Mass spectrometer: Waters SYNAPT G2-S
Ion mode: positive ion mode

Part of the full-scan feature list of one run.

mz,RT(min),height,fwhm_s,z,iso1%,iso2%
251.9025,0.38,9.9e2,23,-,-,-
317.8552,0.38,3.6e2,16,-,-,-
191.0405,0.77,1.5e3,17,-,-,-
267.1357,0.85,7.0e2,37,-,-,-
160.0320,0.91,1.7e3,17,-,-,-
245.0159,0.91,1.5e3,12,-,-,-
131.9303,0.99,1.6e3,15,-,-,-
113.9406,0.99,1.2e3,52,-,-,-
163.9698,0.99,7.3e2,28,-,-,-
210.9707,0.99,4.0e2,37,-,-,-
315.9798,0.99,3.4e2,40,-,-,-
100.9917,1.05,1.9e3,12,-,-,-
154.0252,1.05,1.6e3,17,-,-,-
154.9670,1.05,1.4e3,17,-,-,-
240.9994,1.05,1.1e3,17,-,-,-
193.9313,1.05,9.0e2,37,-,-,-
298.5682,1.05,8.7e2,25,-,-,-
290.1349,1.05,8.0e2,20,-,-,-
409.0841,1.05,7.9e2,25,-,-,-
265.0249,1.05,7.5e2,28,-,-,-
666.0680,1.05,7.0e2,15,-,-,-
189.0077,1.05,6.4e2,20,-,-,-
173.9616,1.05,5.9e2,57,-,-,-
193.9766,1.05,5.2e2,15,-,-,-
213.1231,1.05,4.0e2,32,-,-,-
484.1160,1.11,1.6e3,24,-,-,-
298.9939,1.11,1.2e3,17,-,-,-
135.0039,1.11,1.2e3,33,-,-,-
154.0373,1.11,1.0e3,20,-,-,-
248.9937,1.11,8.3e2,15,-,-,-
211.9429,1.11,6.9e2,32,-,-,-
161.0946,1.11,5.6e2,40,-,-,-
140.9876,1.11,4.8e2,43,-,-,-
170.0657,1.11,4.4e2,20,-,-,-
245.0633,1.19,1.5e3,20,-,-,-
239.9820,1.19,1.4e3,17,-,-,-
289.0395,1.19,1.4e3,17,-,-,-
358.0095,1.19,1.3e3,17,-,-,-
343.9942,1.19,1.3e3,20,-,-,-
300.9961,1.19,1.1e3,17,-,-,-
251.9834,1.19,1.1e3,21,-,-,-
283.0265,1.19,1.0e3,15,-,-,-
126.9482,1.19,8.5e2,28,-,-,-
275.5670,1.19,7.7e2,37,-,-,-
237.9676,1.19,6.6e2,25,-,-,-
239.9383,1.19,5.7e2,17,-,-,-
155.0296,1.19,5.2e2,29,-,-,-
251.9581,1.19,5.2e2,21,-,-,-
123.2927,1.19,4.8e2,28,-,-,-
242.5633,1.19,3.8e2,24,-,-,-
229.9860,1.19,2.9e2,28,-,-,-
160.0250,1.19,2.7e2,15,-,-,-
416.0131,1.24,9.7e2,24,-,-,-
138.9722,1.24,5.9e2,25,-,-,-
123.0837,1.24,4.7e2,20,-,-,-
123.1759,1.24,4.7e2,25,-,-,-
229.1420,1.24,4.2e2,48,-,-,-
192.9301,1.32,3.5e2,53,-,-,-
194.9381,1.32,3.5e2,24,-,-,-
217.0021,1.32,3.2e2,25,-,-,-
191.9185,1.32,2.7e2,20,-,-,-
157.9662,1.38,1.3e3,20,-,-,-
175.9767,1.38,1.2e3,23,-,-,-
217.9880,1.38,9.4e2,25,-,-,-
253.9525,1.38,8.9e2,12,-,-,-
203.9723,1.38,6.7e2,48,-,-,-
235.9429,1.38,6.2e2,32,-,-,-
124.9918,1.38,6.0e2,43,-,-,-
127.9562,1.38,5.2e2,32,-,-,-
141.9714,1.38,4.7e2,23,-,-,-
246.9610,1.38,3.6e2,17,-,-,-
100.9331,1.38,3.2e2,20,-,-,-
149.0225,1.46,8.3e2,57,-,-,-
131.9512,1.46,7.8e2,50,-,-,-
197.9608,1.46,6.1e2,43,-,-,-
119.0901,1.46,3.5e2,33,-,-,-
219.9283,1.46,3.1e2,45,-,-,-
243.8990,1.46,2.9e2,36,-,-,-
236.9708,1.52,2.0e3,17,-,-,-
208.9761,1.52,1.8e3,17,-,-,-
267.9892,1.52,1.8e3,12,-,-,-
250.9852,1.52,1.7e3,12,-,-,-
175.0484,1.52,1.7e3,20,-,-,-
263.9930,1.52,1.7e3,12,-,-,-
120.0200,1.52,1.6e3,12,-,-,-
426.0462,1.52,1.6e3,17,-,-,-
253.9737,1.52,1.5e3,12,-,-,-
192.9804,1.52,1.4e3,17,-,-,-
122.0243,1.52,1.3e3,17,-,-,-
285.9461,1.52,9.8e2,17,-,-,-
235.0136,1.52,8.8e2,17,-,-,-
193.0040,1.52,8.3e2,17,-,-,-
154.0492,1.52,7.9e2,20,-,-,-
176.0379,1.52,7.6e2,20,-,-,-
190.9657,1.52,6.7e2,17,-,-,-
280.9955,1.52,6.4e2,17,-,-,-
247.9994,1.52,4.9e2,20,-,-,-
247.0121,1.52,4.7e2,28,-,-,-
329.0244,1.52,4.4e2,23,-,-,-
274.9223,1.52,4.1e2,28,-,-,-
102.9554,1.52,2.5e2,45,-,-,-
188.9369,1.58,3.3e2,33,-,-,-
168.9189,1.58,2.9e2,25,-,-,-
149.9267,1.58,2.9e2,33,-,-,-
158.9966,1.58,2.7e2,33,-,-,-
182.0578,1.66,4.7e2,40,-,-,-
287.9154,1.66,3.1e2,32,-,-,-
166.9337,1.66,2.1e2,28,-,-,-
218.8678,1.72,5.0e2,53,-,-,-
101.9655,1.72,4.2e2,28,-,-,-
178.9098,1.72,3.9e2,33,-,-,-
291.8599,1.72,3.6e2,45,-,-,-
307.5839,1.72,3.4e2,16,-,-,-
169.9327,1.72,3.2e2,43,-,-,-
142.0659,1.79,1.4e3,33,-,-,-
179.9176,1.79,1.3e3,45,-,-,-
132.0812,1.79,1.1e3,36,-,-,-
196.9126,1.79,8.6e2,45,-,-,-
222.9606,1.79,7.1e2,48,-,-,-
227.0796,1.79,7.0e2,28,-,-,-
247.8916,1.79,6.7e2,33,-,-,-
266.9152,1.79,5.6e2,32,-,-,-
273.8913,1.79,4.7e2,32,-,-,-
251.9051,1.79,4.6e2,36,-,-,-
177.9030,1.79,4.6e2,32,-,-,-
255.8794,1.79,4.3e2,45,-,-,-
307.8605,1.79,4.3e2,45,-,-,-
133.9123,1.79,4.1e2,40,-,-,-
116.9514,1.79,3.3e2,32,-,-,-
172.8626,1.79,2.1e2,28,-,-,-
267.1352,1.85,1.1e3,20,-,-,-
310.1755,1.85,8.7e2,25,-,-,-
262.8565,1.85,4.2e2,25,-,-,-
414.2689,1.93,7.7e2,32,-,-,-
279.8654,1.93,4.0e2,65,-,-,-
210.9326,1.99,3.8e2,28,-,-,-
193.9303,2.05,1.6e3,20,-,-,-
143.0730,2.05,1.6e3,44,-,-,-
184.0977,2.05,1.3e3,15,-,-,-
211.1447,2.05,4.4e2,29,-,-,-
213.1236,2.05,4.2e2,49,-,-,-
249.0620,2.05,3.7e2,28,-,-,-
243.8861,2.05,3.6e2,42,-,-,-
187.0950,2.13,1.7e3,12,-,-,-
159.0921,2.13,1.5e3,50,-,-,-
130.0659,2.13,1.2e3,20,-,-,-
215.0889,2.13,8.5e2,24,-,-,-
115.0551,2.13,8.2e2,57,-,-,-
303.1398,2.13,7.8e2,32,-,-,-
205.0979,2.13,7.7e2,28,-,-,-
145.0842,2.13,7.5e2,45,-,-,-
123.1174,2.13,6.4e2,32,-,-,-
102.0920,2.13,5.7e2,17,-,-,-
332.2055,2.19,1.1e3,17,-,-,-
147.0778,2.19,8.7e2,37,-,-,-
155.0819,2.19,7.6e2,24,-,-,-
152.9888,2.19,5.5e2,37,-,-,-
179.9906,2.19,5.1e2,73,-,-,-
385.2724,2.19,4.7e2,37,-,-,-
239.0899,2.19,3.5e2,45,-,-,-
209.0784,2.19,3.5e2,29,-,-,-
221.1393,2.27,1.1e3,29,-,-,-
114.0923,2.27,8.9e2,17,-,-,-
267.1205,2.27,7.2e2,42,-,-,-
281.0988,2.27,6.5e2,37,-,-,-
229.1044,2.27,5.1e2,29,-,-,-
360.1952,2.33,1.4e3,20,-,-,-
198.0450,2.41,2.0e3,12,-,-,-
213.1101,2.41,1.3e3,12,-,-,-
223.0939,2.41,1.2e3,20,-,-,-
302.1493,2.41,9.3e2,20,-,-,-
114.9665,2.41,5.8e2,48,-,-,-
171.0996,2.47,1.6e3,24,-,-,-
269.9120,2.47,1.3e3,37,-,-,-
118.0658,2.52,1.4e3,15,-,-,-
297.0887,2.52,1.0e3,24,-,-,-
251.1258,2.52,6.5e2,17,-,-,-
182.9624,2.52,3.4e2,181,-,-,-
128.9717,2.52,3.0e2,32,-,-,-
265.1042,2.52,2.5e2,77,-,-,-
138.9716,2.61,3.9e2,20,-,-,-
342.2386,2.66,1.7e3,25,-,-,-
391.1932,2.66,1.1e3,28,-,-,-
140.9611,2.66,3.8e2,116,-,-,-
220.9328,2.66,2.4e2,40,-,-,-
102.0136,2.74,9.4e2,218,-,-,-
111.9689,2.74,6.9e2,117,-,-,-
570.2843,2.74,4.7e2,28,-,-,-
262.8574,2.74,4.2e2,48,-,-,-
110.9611,2.74,3.4e2,48,-,-,-
239.0864,2.74,3.0e2,24,-,-,-
629.3306,2.74,2.7e2,37,-,-,-
100.9323,2.74,2.6e2,20,-,-,-
211.1438,2.80,1.1e3,20,-,-,-
213.8892,2.80,6.1e2,209,-,-,-
653.9895,2.80,3.0e2,25,-,-,-
282.2221,2.88,4.3e2,68,-,-,-
348.0698,2.88,4.2e2,32,-,-,-
326.1608,2.88,3.4e2,15,-,-,-
570.2749,2.88,2.9e2,45,-,-,-
546.2820,2.88,2.4e2,23,-,-,-
154.9907,2.94,4.4e2,48,-,-,-
193.9465,2.94,3.7e2,41,-,-,-
137.9650,3.00,6.2e2,145,-,-,-
143.9815,3.00,4.2e2,213,-,-,-
230.8905,3.00,4.0e2,98,-,-,-
288.9196,3.00,3.7e2,28,-,-,-
288.8597,3.00,3.3e2,33,-,-,-
124.0882,3.00,2.6e2,57,-,-,-
216.9384,3.00,2.1e2,32,-,-,-
123.1177,3.08,9.4e2,35,-,-,-
209.9409,3.08,9.2e2,57,-,-,-
241.8843,3.08,7.2e2,259,-,-,-
218.8671,3.08,3.8e2,136,-,-,-
421.2401,3.13,9.9e2,17,-,-,-
112.9673,3.13,7.4e2,37,-,-,-
247.8926,3.13,6.2e2,156,-,-,-
133.0651,3.13,4.0e2,88,-,-,-
212.8814,3.13,3.4e2,89,-,-,-
189.9452,3.13,3.2e2,85,-,-,-
149.9271,3.13,2.9e2,60,-,-,-
243.8829,3.21,5.3e2,28,-,-,-
152.9225,3.21,3.1e2,117,-,-,-
182.0584,3.21,3.0e2,148,-,-,-
219.8977,3.21,2.7e2,45,-,-,-
393.2098,3.21,2.7e2,33,-,-,-
181.9889,3.21,2.3e2,32,-,-,-
126.9598,3.21,1.9e2,33,-,-,-
197.9101,3.27,8.8e2,48,-,-,-
347.2058,3.27,7.2e2,28,-,-,-
221.0752,3.27,7.1e2,25,-,-,-
307.8613,3.27,6.9e2,88,-,-,-
104.0095,3.27,4.7e2,32,-,-,-
193.0846,3.27,3.4e2,56,-,-,-
169.9150,3.27,2.8e2,36,-,-,-
239.9561,3.27,2.7e2,32,-,-,-
240.8875,3.27,2.7e2,41,-,-,-
376.2229,3.35,7.0e2,28,-,-,-
307.0827,3.41,4.2e2,23,-,-,-
288.8650,3.41,2.8e2,28,-,-,-
172.8627,3.41,2.6e2,53,-,-,-
156.9649,3.41,2.4e2,28,-,-,-
251.1294,3.41,1.8e2,23,-,-,-
481.2605,3.47,1.9e3,35,-,-,-
271.1512,3.47,1.1e3,25,-,-,-
182.9337,3.47,4.3e2,76,-,-,-
261.1324,3.47,2.9e2,32,-,-,-
201.8658,3.47,2.4e2,68,-,-,-
130.0661,3.55,1.3e3,28,-,-,-
110.9770,3.55,9.6e2,20,-,-,-
138.9716,3.55,9.2e2,28,-,-,-
391.2287,3.55,6.6e2,21,-,-,-
214.9179,3.55,4.8e2,146,-,-,-
130.0089,3.55,3.3e2,68,-,-,-
178.1227,3.55,3.0e2,61,-,-,-
171.9936,3.55,2.3e2,32,-,-,-
158.0034,3.55,2.2e2,36,-,-,-
156.8907,3.61,1.2e3,234,-,-,-
243.1208,3.61,9.1e2,25,-,-,-
116.9747,3.61,5.3e2,61,-,-,-
108.9619,3.61,5.2e2,142,-,-,-
437.2279,3.61,5.0e2,23,-,-,-
287.1464,3.61,4.9e2,28,-,-,-
127.9801,3.61,2.9e2,56,-,-,-
131.9709,3.61,2.0e2,40,-,-,-
270.9088,3.68,9.3e2,48,-,-,-
223.9074,3.68,9.0e2,209,-,-,-
191.9320,3.68,7.4e2,28,-,-,-
114.9649,3.68,5.0e2,84,-,-,-
381.0795,3.68,4.8e2,157,-,-,-
187.1271,3.68,4.4e2,149,-,-,-
185.9279,3.68,4.0e2,73,-,-,-
210.9435,3.68,3.0e2,36,-,-,-
411.7603,3.68,3.0e2,149,-,-,-
105.9545,3.68,2.7e2,48,-,-,-
121.9579,3.68,2.6e2,65,-,-,-
101.9580,3.68,2.6e2,149,-,-,-
110.9613,3.74,4.3e2,32,-,-,-
317.8532,3.74,2.4e2,25,-,-,-
569.3140,3.82,1.6e3,28,-,-,-
133.0868,3.82,1.5e3,16,-,-,-
188.1043,3.82,1.3e3,28,-,-,-
210.1161,3.82,9.9e2,56,-,-,-
101.9405,3.82,7.3e2,209,-,-,-
138.9643,3.82,5.9e2,169,-,-,-
357.8421,3.82,5.5e2,210,-,-,-
310.9378,3.82,4.5e2,124,-,-,-
285.8827,3.82,3.7e2,45,-,-,-
237.9427,3.82,3.2e2,28,-,-,-
166.9335,3.82,2.6e2,36,-,-,-
192.9322,3.88,5.4e2,81,-,-,-
291.8642,3.88,5.2e2,32,-,-,-
365.1083,3.88,5.2e2,89,-,-,-
159.9652,3.88,3.5e2,28,-,-,-
267.1337,3.88,2.4e2,16,-,-,-
369.1796,3.94,7.5e2,15,-,-,-
166.9595,3.94,5.8e2,241,-,-,-
262.8584,3.94,4.9e2,77,-,-,-
220.9353,3.94,4.5e2,45,-,-,-
169.9332,3.94,3.9e2,201,-,-,-
225.9109,3.94,3.4e2,93,-,-,-
139.9638,3.94,2.8e2,71,-,-,-
127.9739,3.94,2.4e2,53,-,-,-
365.8297,3.94,2.0e2,25,-,-,-
101.9637,4.02,6.1e2,61,-,-,-
177.9028,4.02,5.7e2,32,-,-,-
237.9358,4.02,5.5e2,118,-,-,-
287.9178,4.02,5.5e2,189,-,-,-
252.8973,4.02,4.1e2,16,-,-,-
367.8256,4.02,3.3e2,36,-,-,-
234.8627,4.02,3.2e2,48,-,-,-
116.9514,4.02,2.4e2,64,-,-,-
331.8816,4.02,2.3e2,32,-,-,-
309.9369,4.07,1.7e3,221,-,-,-
138.9906,4.07,1.3e3,45,-,-,-
197.9157,4.07,1.2e3,96,-,-,-
227.8825,4.07,7.9e2,48,-,-,-
307.8594,4.07,6.1e2,56,-,-,-
611.3210,4.07,5.8e2,40,-,-,-
156.0426,4.07,5.5e2,113,-,-,-
777.4265,4.07,4.4e2,73,-,-,-
206.9453,4.07,2.1e2,33,-,-,-
111.9691,4.15,9.0e2,182,-,-,-
201.8875,4.15,7.1e2,52,-,-,-
168.9193,4.15,5.6e2,52,-,-,-
243.8978,4.15,3.6e2,68,-,-,-
220.9232,4.15,3.6e2,45,-,-,-
133.0862,4.21,1.2e3,13,-,-,-
613.3391,4.21,1.1e3,13,-,-,-
213.9225,4.21,9.3e2,116,-,-,-
133.9124,4.21,5.5e2,124,-,-,-
806.5675,4.21,5.3e2,101,-,-,-
279.0892,4.21,3.9e2,40,-,-,-
178.9102,4.21,3.3e2,89,-,-,-
131.9730,4.21,2.8e2,63,-,-,-
201.0733,4.21,2.4e2,60,-,-,-
107.9603,4.21,1.7e2,76,-,-,-
755.1196,4.29,1.5e3,20,2,131,-
131.9511,4.29,1.1e3,116,-,-,-
250.9563,4.29,4.9e2,40,-,-,-
258.8883,4.29,4.3e2,28,-,-,-
183.9311,4.29,2.7e2,40,-,-,-
195.1208,4.29,2.5e2,28,-,-,-
156.9652,4.29,2.5e2,36,-,-,-
280.0986,4.29,2.2e2,36,-,-,-
755.8646,4.35,6.8e2,23,-,-,-
217.8602,4.35,6.0e2,145,-,-,-
365.1040,4.35,5.3e2,76,-,-,-
192.9230,4.35,3.9e2,40,-,-,-
165.9225,4.35,3.9e2,96,-,-,-
100.5107,4.35,3.7e2,129,-,-,-
216.9337,4.35,3.1e2,25,-,-,-
207.9850,4.35,3.0e2,97,-,-,-
142.9905,4.35,2.8e2,64,-,-,-
119.0900,4.35,2.7e2,97,-,-,-
184.8857,4.41,1.7e3,242,-,-,-
237.9381,4.41,6.7e2,28,-,-,-
215.1269,4.41,4.0e2,32,-,-,-
245.0991,4.41,3.0e2,48,-,-,-
239.9575,4.41,3.0e2,40,-,-,-
228.8855,4.41,2.9e2,69,-,-,-
185.8840,4.41,2.5e2,20,-,-,-
379.7879,4.41,2.2e2,48,-,-,-
271.9092,4.41,2.1e2,53,-,-,-
226.1575,4.41,1.8e2,53,-,-,-
257.1361,4.49,1.3e3,20,-,-,-
237.1104,4.49,1.2e3,16,-,-,-
251.9003,4.49,5.8e2,124,-,-,-
234.8651,4.49,5.4e2,28,-,-,-
288.9186,4.49,4.7e2,45,-,-,-
385.8385,4.49,3.8e2,149,-,-,-
233.0774,4.49,3.6e2,33,-,-,-
142.9852,4.49,2.8e2,60,-,-,-
126.9603,4.49,2.5e2,119,-,-,-
193.9399,4.49,2.3e2,28,-,-,-
220.1122,4.54,7.0e2,28,-,-,-
138.9872,4.54,6.3e2,40,-,-,-
335.8609,4.54,2.8e2,76,-,-,-
193.9169,4.62,8.8e2,192,-,-,-
222.9592,4.62,8.2e2,121,-,-,-
171.1507,4.62,7.3e2,36,-,-,-
188.9384,4.62,7.1e2,299,-,-,-
414.2657,4.62,5.8e2,45,-,-,-
110.0093,4.62,4.2e2,61,-,-,-
145.9302,4.62,3.8e2,108,-,-,-
782.5604,4.62,3.6e2,36,-,-,-
339.8319,4.62,3.0e2,97,-,-,-
114.9719,4.68,1.7e3,234,-,-,-
172.9774,4.68,1.3e3,108,-,-,-
159.9577,4.68,7.2e2,229,-,-,-
215.8903,4.68,6.2e2,60,-,-,-
307.8573,4.68,6.2e2,28,-,-,-
140.9955,4.68,6.0e2,69,-,-,-
255.1208,4.68,5.0e2,21,-,-,-
192.9371,4.68,4.5e2,48,-,-,-
287.9238,4.68,3.3e2,25,-,-,-
189.9473,4.68,3.2e2,77,-,-,-
280.0956,4.68,3.2e2,45,-,-,-
282.2228,4.68,2.9e2,71,-,-,-
263.9055,4.68,2.8e2,32,-,-,-
